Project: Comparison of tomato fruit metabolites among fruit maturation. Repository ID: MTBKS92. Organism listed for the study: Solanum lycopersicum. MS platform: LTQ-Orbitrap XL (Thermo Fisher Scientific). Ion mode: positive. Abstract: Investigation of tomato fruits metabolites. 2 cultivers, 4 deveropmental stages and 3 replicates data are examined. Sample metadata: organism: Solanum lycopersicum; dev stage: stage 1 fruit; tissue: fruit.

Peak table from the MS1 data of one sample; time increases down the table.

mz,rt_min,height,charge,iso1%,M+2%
577.917,0.75,1.3e5,-,-,-
577.887,0.75,1.3e5,-,-,-
577.817,0.75,1.2e5,-,-,-
197.041,0.75,1.2e5,-,-,-
190.039,0.75,1.2e5,-,-,-
190.047,0.75,1.2e5,-,-,-
190.034,0.75,1.1e5,-,-,-
190.078,0.75,1.1e5,-,-,-
140.962,0.75,1.0e5,-,-,-
577.782,0.75,1.0e5,-,-,-
198.390,0.75,9.6e4,-,-,-
190.080,0.75,9.5e4,-,-,-
680.034,0.75,9.2e4,-,-,-
174.025,0.75,8.7e4,-,-,-
190.028,0.75,8.2e4,-,-,-
577.875,0.75,8.2e4,-,-,-
577.977,0.75,8.0e4,-,-,-
131.542,0.75,7.9e4,-,-,-
577.800,0.75,7.0e4,-,-,-
263.933,0.75,7.0e4,-,-,-
199.180,0.75,6.6e4,-,-,-
190.100,0.75,5.3e4,-,-,-
190.104,0.75,5.1e4,-,-,-
265.930,0.75,4.8e4,-,-,-
112.087,0.77,1.2e5,-,-,-
578.024,0.77,1.1e5,-,-,-
457.026,0.77,3.1e4,-,-,-
185.069,0.81,1.3e5,-,-,-
429.240,0.81,1.2e5,-,-,-
234.181,0.81,9.6e4,-,-,-
578.088,0.83,7.4e4,-,-,-
577.837,0.86,9.8e4,3,56,-
272.977,0.86,9.2e4,-,-,-
104.064,0.88,1.9e5,-,-,-
190.055,0.88,1.6e5,-,-,-
104.062,0.88,1.3e5,-,-,-
577.935,0.88,1.2e5,-,-,-
190.030,0.88,9.1e4,-,-,-
546.597,0.88,9.1e4,-,-,-
198.381,0.88,9.0e4,-,-,-
457.033,0.88,7.9e4,-,-,-
190.092,0.88,6.7e4,-,-,-
793.537,0.88,6.2e4,-,-,-
199.149,0.88,4.5e4,-,-,-
105.068,0.89,1.9e5,-,-,-
192.055,0.89,1.8e5,-,-,-
462.182,0.89,1.4e5,-,-,-
190.049,0.89,1.4e5,-,-,-
190.045,0.89,1.3e5,-,-,-
577.989,0.89,9.7e4,-,-,-
365.105,0.89,9.4e4,-,-,-
284.134,0.89,9.2e4,-,-,-
201.016,0.89,6.1e4,-,-,-
190.015,0.89,4.4e4,-,-,-
276.119,0.91,2.1e5,-,-,-
144.066,0.91,2.0e5,-,-,-
129.066,0.91,2.0e5,-,-,-
160.097,0.91,1.9e5,-,-,-
475.177,0.91,1.9e5,-,-,-
489.193,0.91,1.8e5,-,-,-
204.087,0.91,1.6e5,-,-,-
543.132,0.91,1.5e5,-,-,-
176.103,0.91,1.4e5,-,-,-
191.103,0.91,1.4e5,-,-,-
260.053,0.91,1.2e5,-,-,-
159.076,0.91,1.2e5,-,-,-
578.200,0.91,1.1e5,-,-,-
578.122,0.91,1.1e5,-,-,-
199.163,0.91,9.2e4,-,-,-
307.043,0.91,8.2e4,-,-,-
198.384,0.91,8.0e4,-,-,-
351.069,0.91,7.2e4,-,-,-
346.957,0.91,6.8e4,-,-,-
578.185,0.91,6.3e4,-,-,-
796.667,0.91,6.1e4,-,-,-
190.107,0.91,3.8e4,-,-,-
190.002,0.91,3.1e4,-,-,-
190.111,0.91,3.1e4,-,-,-
118.084,0.94,1.8e5,-,-,-
578.000,0.94,1.6e5,-,-,-
162.076,0.94,1.6e5,-,-,-
190.061,0.94,1.5e5,-,-,-
119.016,0.94,1.3e5,-,-,-
256.129,0.94,1.3e5,-,-,-
190.041,0.94,1.2e5,-,-,-
289.092,0.94,1.2e5,-,-,-
578.046,0.94,1.2e5,-,-,-
578.011,0.94,1.1e5,-,-,-
578.067,0.94,1.1e5,-,-,-
190.072,0.94,1.1e5,-,-,-
122.027,0.94,1.1e5,-,-,-
472.246,0.94,1.0e5,-,-,-
152.071,0.94,1.0e5,-,-,-
190.089,0.94,8.2e4,-,-,-
159.051,0.94,8.2e4,-,-,-
190.095,0.94,7.3e4,-,-,-
190.023,0.94,6.8e4,-,-,-
199.248,0.94,6.6e4,-,-,-
198.388,0.94,6.1e4,-,-,-
199.085,0.94,5.9e4,-,-,-
